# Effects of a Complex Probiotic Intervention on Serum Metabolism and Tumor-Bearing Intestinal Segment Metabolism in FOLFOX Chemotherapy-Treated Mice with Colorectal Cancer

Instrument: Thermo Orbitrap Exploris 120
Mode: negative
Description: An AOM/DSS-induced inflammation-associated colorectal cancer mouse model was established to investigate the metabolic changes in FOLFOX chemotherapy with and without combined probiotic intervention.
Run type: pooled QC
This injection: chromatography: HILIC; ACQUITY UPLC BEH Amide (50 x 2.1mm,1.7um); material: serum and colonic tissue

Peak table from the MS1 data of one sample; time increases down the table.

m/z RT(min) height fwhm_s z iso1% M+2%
203.011 0.97 1.5e5 5 - - -
393.114 0.97 1.4e5 3 - - -
377.027 0.97 1.4e5 3 - - -
202.071 0.98 1.8e6 5 1 10 -
366.133 0.98 2.5e5 7 - - -
212.040 0.98 2.5e5 9 - - -
247.058 0.98 2.4e5 5 - - -
199.959 0.98 1.9e5 14 - - -
270.985 0.98 1.8e5 15 - - -
180.016 0.98 1.8e5 9 - - -
146.965 0.99 1.9e6 11 - - -
156.990 0.99 1.8e6 17 - - -
143.991 0.99 4.6e5 15 - - -
114.019 0.99 4.3e5 29 - - -
84.009 0.99 4.3e5 17 - - -
159.029 0.99 3.8e5 11 - - -
144.030 0.99 3.7e5 17 - - -
413.056 0.99 2.7e5 11 - - -
172.957 0.99 1.7e5 7 - - -
217.002 1.00 8.4e5 16 - - -
201.025 1.00 7.2e5 16 - - -
162.939 1.00 6.0e5 11 - - -
209.045 1.00 1.8e5 4 - - -
287.611 1.00 1.7e5 13 - - -
90.027 1.00 1.6e5 13 - - -
179.038 1.00 1.5e5 15 - - -
207.952 1.01 2.1e5 14 - - -
708.443 1.01 1.7e5 6 - - -
112.015 1.01 1.4e5 24 - - -
209.066 1.04 1.0e6 5 - - -
132.946 1.04 2.6e5 3 - - -
168.033 1.04 2.1e5 5 - - -
118.969 1.04 1.9e5 4 - - -
465.216 1.04 1.8e5 5 - - -
317.017 1.04 1.5e5 3 - - -
194.056 1.04 1.4e5 9 - - -
135.920 1.05 7.5e5 5 - - -
238.048 1.05 6.0e5 5 - - -
121.943 1.05 6.0e5 4 - - -
340.079 1.05 5.9e5 5 1 16 38
116.972 1.05 5.6e5 4 - - -
209.948 1.05 5.2e5 4 - - -
154.036 1.05 3.5e5 15 - - -
240.045 1.05 2.2e5 4 - - -
137.917 1.05 2.2e5 5 - - -
449.242 1.05 2.2e5 4 - - -
211.108 1.05 1.9e5 12 - - -
248.034 1.05 1.7e5 19 - - -
186.984 1.05 1.6e5 4 - - -
193.024 1.05 1.6e5 12 - - -
119.946 1.06 1.9e6 4 - - -
134.047 1.06 8.7e5 4 - - -
303.137 1.06 7.8e5 5 - - -
236.092 1.06 6.9e5 4 - - -
135.894 1.06 6.7e5 7 - - -
454.279 1.06 5.5e5 3 1 22 -
321.094 1.06 5.2e5 4 - - -
224.067 1.06 4.5e5 6 - - -
822.566 1.06 3.4e5 7 1 37 -
132.900 1.06 3.4e5 5 - - -
409.090 1.06 3.4e5 4 - - -
501.193 1.06 2.9e5 3 - - -
245.006 1.06 2.8e5 5 - - -
170.023 1.06 2.8e5 4 - - -
182.929 1.06 2.6e5 5 - - -
339.113 1.06 2.4e5 5 - - -
296.101 1.06 2.2e5 3 - - -
503.190 1.06 2.1e5 3 - - -
168.857 1.06 2.1e5 3 - - -
261.018 1.06 2.0e5 3 - - -
790.537 1.06 2.0e5 5 - - -
485.219 1.06 1.9e5 5 - - -
157.908 1.06 1.6e5 3 - - -
357.996 1.06 1.5e5 3 - - -
485.090 1.06 1.5e5 5 - - -
711.418 1.06 1.4e5 4 - - -
214.020 1.06 1.4e5 3 - - -
152.883 1.06 1.4e5 3 - - -
794.544 1.07 9.7e5 12 1 65 42
792.528 1.07 8.2e5 7 1 55 -
844.560 1.07 6.5e5 12 1 62 46
768.529 1.07 6.0e5 7 1 48 -
96.922 1.07 5.8e5 7 - - -
820.560 1.07 5.1e5 7 - - -
818.538 1.07 4.8e5 9 - - -
684.399 1.07 4.3e5 6 1 37 35
365.209 1.07 4.0e5 5 - - -
226.976 1.07 2.4e5 5 - - -
413.244 1.07 2.4e5 4 - - -
842.542 1.07 2.3e5 5 - - -
96.969 1.07 2.2e5 4 - - -
150.886 1.07 2.1e5 3 - - -
772.526 1.07 2.0e5 7 1 49 -
166.860 1.07 1.8e5 3 - - -
182.834 1.07 1.7e5 3 - - -
303.082 1.07 1.7e5 3 - - -
314.063 1.07 1.5e5 3 - - -
751.546 1.07 1.5e5 7 - - -
155.910 1.07 1.5e5 3 - - -
712.429 1.07 1.4e5 3 - - -
367.044 1.08 1.1e6 5 1 17 -
112.895 1.08 3.9e5 5 - - -
817.532 1.08 3.9e5 12 - - -
146.866 1.08 1.8e5 5 - - -
774.541 1.08 1.5e5 17 - - -
369.060 1.09 9.2e5 4 - - -
281.014 1.09 4.7e5 7 - - -
328.077 1.09 3.3e5 4 - - -
152.035 1.09 2.5e5 7 - - -
840.528 1.09 2.2e5 3 - - -
200.056 1.10 1.1e6 9 1 10 -
872.008 1.10 2.7e5 13 - - -
110.024 1.10 2.6e5 11 - - -
834.675 1.10 2.1e5 7 3 114 -
281.008 1.10 1.9e5 9 - - -
840.000 1.11 4.3e5 14 1 44 -
873.339 1.11 3.4e5 6 - - -
97.965 1.11 2.4e5 6 - - -
874.004 1.11 2.3e5 13 - - -
244.059 1.11 2.2e5 9 - - -
1033.016 1.11 2.1e5 13 - - -
676.997 1.11 1.8e5 5 - - -
596.494 1.11 1.8e5 4 - - -
356.981 1.11 1.6e5 4 - - -
142.972 1.13 9.2e5 6 - - -
140.975 1.13 8.4e5 7 - - -
70.946 1.13 7.6e5 15 - - -
693.999 1.13 7.6e5 4 - - -
195.975 1.13 7.2e5 6 - - -
836.006 1.13 6.8e5 7 1 68 -
193.978 1.13 5.8e5 6 - - -
694.664 1.13 5.6e5 6 1 18 67
695.330 1.13 5.3e5 7 - - -
836.672 1.13 4.7e5 13 3 98 -
695.995 1.13 4.6e5 7 - - -
693.332 1.13 4.2e5 6 - - -
1052.679 1.13 4.0e5 13 3 108 -
89.969 1.13 3.5e5 7 - - -
783.004 1.13 3.4e5 13 1 58 97
498.988 1.13 3.1e5 4 - - -
979.345 1.13 3.0e5 13 - - -
834.010 1.13 2.7e5 7 - - -
871.341 1.13 2.5e5 6 - - -
944.679 1.13 2.5e5 4 3 194 -
697.993 1.13 2.3e5 5 - - -
498.323 1.13 2.2e5 5 - - -
1048.019 1.13 2.2e5 13 - - -
328.482 1.13 2.1e5 5 - - -
800.007 1.13 1.9e5 7 - - -
802.001 1.13 1.9e5 6 - - -
463.986 1.13 1.9e5 4 - - -
301.981 1.13 1.8e5 9 - - -
657.997 1.13 1.8e5 6 - - -
997.014 1.13 1.8e5 4 1 71 -
977.348 1.13 1.8e5 13 - - -
917.508 1.13 1.7e5 13 1 80 -
464.985 1.13 1.7e5 6 - - -
870.676 1.13 1.7e5 7 - - -
515.990 1.13 1.6e5 6 - - -
497.657 1.13 1.6e5 4 - - -
929.007 1.13 1.5e5 5 - - -
248.979 1.13 1.5e5 5 - - -
658.665 1.13 1.5e5 5 - - -
642.326 1.13 1.5e5 5 - - -
1052.511 1.13 1.5e5 5 - - -
621.996 1.13 1.4e5 3 - - -
1052.012 1.14 6.9e5 14 1 63 71
1050.015 1.14 5.7e5 8 1 79 -
72.943 1.14 5.3e5 14 - - -
980.676 1.14 4.0e5 13 - - -
1050.682 1.14 3.5e5 13 3 128 -
197.972 1.14 3.4e5 7 - - -
872.673 1.14 2.9e5 8 - - -
840.667 1.14 2.1e5 13 3 89 -
500.321 1.14 2.1e5 13 - - -
462.987 1.14 2.1e5 7 - - -
355.983 1.14 1.9e5 4 - - -
640.329 1.14 1.8e5 4 - - -
926.343 1.14 1.8e5 12 - - -
731.997 1.14 1.7e5 3 - - -
659.995 1.14 1.7e5 7 - - -
1054.677 1.14 1.7e5 13 3 177 -
284.087 1.14 1.7e5 6 - - -
623.994 1.14 1.6e5 5 - - -
928.341 1.14 1.6e5 5 - - -
838.003 1.15 8.9e5 13 1 56 -
87.972 1.15 4.0e5 7 - - -
942.013 1.15 3.1e5 13 - - -
981.342 1.15 3.0e5 13 - - -
144.969 1.15 2.9e5 15 - - -
783.669 1.15 2.7e5 13 3 74 -
329.481 1.15 2.6e5 7 - - -
697.328 1.15 2.3e5 13 - - -
1034.346 1.15 2.2e5 13 - - -
803.333 1.15 2.2e5 3 - - -
1048.686 1.15 2.2e5 11 3 122 -
659.329 1.15 2.1e5 3 - - -
801.337 1.15 2.0e5 13 - - -
927.010 1.15 1.9e5 7 - - -
641.662 1.15 1.9e5 5 - - -
517.988 1.15 1.8e5 5 - - -
1031.684 1.15 1.7e5 11 - - -
839.501 1.15 1.6e5 3 - - -
785.666 1.15 1.6e5 6 - - -
123.949 1.15 1.5e5 7 - - -
677.662 1.15 1.4e5 6 - - -
1012.763 1.15 1.4e5 12 - - -
944.009 1.16 5.4e5 7 1 89 91
982.008 1.16 3.2e5 13 - - -
837.503 1.16 2.6e5 12 - - -
1014.682 1.16 2.5e5 12 - - -
978.014 1.16 2.4e5 13 - - -
874.671 1.16 2.3e5 11 - - -
330.479 1.16 2.1e5 5 - - -
925.677 1.16 1.7e5 6 - - -
1013.349 1.16 1.5e5 6 - - -
978.679 1.17 2.9e5 12 - - -
155.865 1.17 1.6e5 39 - - -
838.669 1.18 4.9e5 13 - - -
1016.012 1.18 3.3e5 13 - - -
1049.351 1.18 2.3e5 12 1 54 -
943.760 1.18 1.8e5 4 - - -
257.077 1.18 1.6e5 9 - - -
410.086 1.19 1.0e6 5 1 14 -
1077.019 1.19 2.3e5 11 1 72 75
270.074 1.19 2.3e5 10 - - -
979.015 1.19 1.9e5 9 - - -
1104.521 1.19 1.8e5 11 2 115 -
1106.019 1.19 1.7e5 13 - - -
1065.768 1.19 1.5e5 7 - - -
1010.768 1.19 1.4e5 7 2 99 -
161.009 1.20 4.5e5 7 - - -
225.993 1.20 4.2e5 7 - - -
83.013 1.20 4.2e5 9 - - -
124.971 1.20 3.6e5 7 - - -
329.151 1.20 3.4e5 8 - - -
1018.009 1.20 2.6e5 12 1 39 -
228.977 1.20 2.6e5 13 - - -
243.027 1.20 2.6e5 6 - - -
387.192 1.20 2.2e5 7 - - -
379.099 1.20 2.2e5 3 - - -
193.024 1.20 2.2e5 22 - - -
245.077 1.20 2.0e5 4 - - -
606.295 1.20 1.7e5 11 - - -
137.010 1.20 1.6e5 6 - - -
840.529 1.20 1.5e5 5 - - -
223.996 1.21 1.2e6 7 - - -
259.022 1.21 1.2e6 7 1 8 41
205.028 1.21 5.5e5 7 - - -
145.014 1.21 5.5e5 32 - - -
208.001 1.21 5.4e5 7 - - -
154.036 1.21 4.9e5 8 - - -
279.011 1.21 4.8e5 7 - - -
199.037 1.21 4.7e5 7 - - -
980.011 1.21 4.0e5 13 - - -
839.334 1.21 3.8e5 11 - - -
527.321 1.21 3.6e5 3 - - -
240.019 1.21 3.3e5 7 - - -
192.989 1.21 3.3e5 5 - - -
1015.347 1.21 3.2e5 8 - - -
198.026 1.21 2.8e5 7 - - -
266.922 1.21 2.6e5 5 - - -
231.044 1.21 2.3e5 3 - - -
215.032 1.21 2.3e5 20 - - -
342.076 1.21 2.2e5 7 - - -
153.868 1.21 2.1e5 44 - - -
197.021 1.21 1.9e5 17 - - -
148.028 1.21 1.7e5 4 - - -
351.216 1.21 1.7e5 9 - - -
272.033 1.21 1.6e5 11 - - -
192.022 1.21 1.5e5 13 - - -
245.092 1.21 1.4e5 4 - - -
92.025 1.23 1.2e6 6 - - -
340.079 1.23 6.6e5 7 - - -
1051.347 1.23 4.9e5 10 - - -
199.001 1.23 4.4e5 8 - - -
370.230 1.23 4.0e5 7 - - -
339.209 1.23 3.8e5 15 - - -
198.017 1.23 3.8e5 16 - - -
172.024 1.23 2.8e5 6 - - -
211.000 1.23 2.6e5 25 - - -
948.004 1.23 2.5e5 13 - - -
130.889 1.23 2.2e5 9 - - -
329.084 1.23 2.1e5 4 - - -
363.208 1.23 2.0e5 11 - - -
1079.266 1.23 1.8e5 6 - - -
295.069 1.23 1.7e5 7 - - -
333.206 1.23 1.7e5 7 - - -
250.948 1.23 1.6e5 4 - - -
268.918 1.23 1.6e5 4 - - -
172.995 1.23 1.4e5 4 - - -
488.089 1.23 1.4e5 5 - - -
1103.523 1.23 1.4e5 5 - - -
172.004 1.24 8.3e5 6 - - -
277.013 1.24 3.3e5 6 - - -
211.108 1.24 2.8e5 15 - - -
174.001 1.24 2.7e5 6 - - -
244.022 1.24 2.5e5 6 - - -
1014.014 1.24 2.3e5 13 - - -
1017.343 1.24 2.3e5 13 - - -
303.012 1.24 2.0e5 8 - - -
205.035 1.24 2.0e5 20 - - -
197.056 1.24 1.8e5 5 - - -
1051.682 1.24 1.4e5 13 - - -
836.506 1.25 2.5e5 13 - - -
157.027 1.25 2.2e5 3 - - -
1011.762 1.25 1.9e5 11 - - -
1035.012 1.25 1.9e5 11 - - -
944.510 1.26 3.7e5 5 - - -
1053.344 1.26 3.1e5 12 - - -
946.506 1.26 2.8e5 14 2 100 -
135.020 1.26 2.3e5 7 - - -
1012.017 1.26 1.6e5 5 - - -
315.208 1.27 2.1e5 13 - - -
1033.680 1.27 1.7e5 5 - - -
261.007 1.28 3.9e5 4 - - -
943.011 1.28 3.1e5 13 2 123 -
1035.679 1.28 1.4e5 12 - - -
945.507 1.29 3.8e5 12 - - -
838.503 1.29 2.7e5 12 - - -
1077.518 1.29 2.1e5 12 1 87 -
835.007 1.29 1.7e5 5 2 96 -
167.017 1.30 2.6e5 9 - - -
248.092 1.30 1.6e5 11 - - -
236.092 1.31 1.2e6 3 - - -
254.069 1.31 4.0e5 3 - - -
131.071 1.31 3.7e5 3 - - -
223.976 1.31 2.9e5 4 - - -
317.224 1.31 2.5e5 17 - - -
369.227 1.32 1.8e6 14 - - -
405.203 1.32 1.7e6 5 1 18 35
221.029 1.32 1.4e6 13 - - -
295.049 1.32 1.2e6 2 - - -
311.023 1.32 1.0e6 2 - - -
103.003 1.32 9.3e5 13 - - -
816.530 1.32 8.8e5 7 - - -
329.189 1.32 8.1e5 3 - - -
129.996 1.32 7.7e5 3 - - -
321.094 1.32 7.1e5 2 - - -
225.007 1.32 6.7e5 2 - - -
377.256 1.32 4.5e5 5 - - -
267.072 1.32 4.4e5 8 - - -
164.839 1.32 3.6e5 13 - - -
597.302 1.32 3.4e5 3 - - -
162.842 1.32 3.3e5 14 - - -
166.835 1.32 2.1e5 8 - - -
206.044 1.32 1.6e5 3 - - -
158.938 1.32 1.5e5 14 - - -
353.232 1.34 1.6e6 5 1 22 -
117.019 1.34 1.5e6 36 - - -
189.003 1.34 1.1e6 8 - - -
135.894 1.34 8.9e5 13 - - -
165.837 1.34 8.4e5 7 - - -
147.029 1.34 8.4e5 37 - - -
163.840 1.34 7.9e5 7 - - -
556.303 1.34 7.9e5 4 1 25 -
302.898 1.34 7.0e5 6 - - -
288.921 1.34 6.7e5 5 - - -
140.986 1.34 6.0e5 13 - - -
295.111 1.34 5.9e5 3 - - -
418.225 1.34 5.8e5 5 - - -
795.549 1.34 5.4e5 8 1 79 27
768.530 1.34 5.3e5 7 1 50 46
820.559 1.34 5.3e5 7 - - -
722.511 1.34 5.2e5 12 - - -
75.008 1.34 5.1e5 21 - - -
818.538 1.34 5.1e5 7 1 64 -
112.895 1.34 4.6e5 5 - - -
276.028 1.34 4.4e5 17 - - -
602.203 1.34 4.3e5 5 1 35 -
367.044 1.34 4.2e5 3 - - -
300.073 1.34 4.2e5 13 - - -
313.131 1.34 4.1e5 3 - - -
845.564 1.34 4.0e5 9 1 76 -
746.511 1.34 4.0e5 11 1 57 -
748.526 1.34 3.8e5 9 - - -
554.287 1.34 3.8e5 5 - - -
497.286 1.34 3.5e5 34 1 50 -
182.929 1.34 3.3e5 8 - - -
282.085 1.34 3.3e5 3 - - -
329.084 1.34 3.2e5 3 - - -
218.081 1.34 3.1e5 3 - - -
248.034 1.34 3.0e5 4 - - -
610.229 1.34 2.9e5 4 - - -
843.549 1.34 2.9e5 13 - - -
268.919 1.34 2.5e5 6 - - -
250.948 1.34 2.4e5 7 - - -
167.834 1.34 2.4e5 7 - - -
320.869 1.34 2.3e5 3 - - -
168.857 1.34 2.2e5 5 - - -
152.883 1.34 2.1e5 9 - - -
318.872 1.34 2.1e5 5 - - -
155.910 1.34 1.9e5 7 - - -
310.000 1.34 1.9e5 3 - - -
626.203 1.34 1.8e5 5 - - -
166.860 1.34 1.8e5 9 - - -
764.521 1.34 1.7e5 3 - - -
366.012 1.34 1.5e5 4 - - -
642.326 1.34 1.4e5 7 - - -
135.920 1.35 8.7e5 19 - - -
